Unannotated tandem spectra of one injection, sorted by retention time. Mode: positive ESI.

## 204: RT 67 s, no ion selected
mass, INTENSITY
150.100, 79
194.000, 100
208.000, 15

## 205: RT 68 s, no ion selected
mass, INTENSITY
150.100, 94
156.100, 7
194.000, 100
208.000, 9

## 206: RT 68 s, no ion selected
mass, INTENSITY
150.100, 100
156.100, 12
194.000, 94

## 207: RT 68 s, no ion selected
mass, INTENSITY
150.100, 100
156.100, 30
194.000, 60
208.000, 17

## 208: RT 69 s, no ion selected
mass, INTENSITY
150.100, 26
156.100, 46
194.000, 100
208.000, 21

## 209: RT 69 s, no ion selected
mass, INTENSITY
150.100, 100
156.100, 57
194.000, 87
208.000, 20

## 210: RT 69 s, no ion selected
mass, INTENSITY
150.100, 58
194.000, 100

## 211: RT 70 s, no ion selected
mass, INTENSITY
150.100, 40
156.100, 9
194.000, 100
208.000, 52

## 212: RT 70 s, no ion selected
mass, INTENSITY
150.100, 85
156.100, 3
194.000, 100
208.000, 19

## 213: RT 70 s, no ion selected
mass, INTENSITY
150.100, 100
194.000, 66
208.000, 23

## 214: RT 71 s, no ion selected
mass, INTENSITY
150.100, 51
194.000, 100

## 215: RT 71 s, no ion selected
mass, INTENSITY
150.100, 68
194.000, 100

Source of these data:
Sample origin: Mus musculus
MS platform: Waters Xevo-TQ-S
Sample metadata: time: 28 days; method: ion-pair reversed phase LC-MS/MS, Xevo TQ-S; treatment: TCDD; dose: 1.0 microgram per kilogram; material: Liver
Dataset: Prj171 Mm TCDD RDDR-28D Male
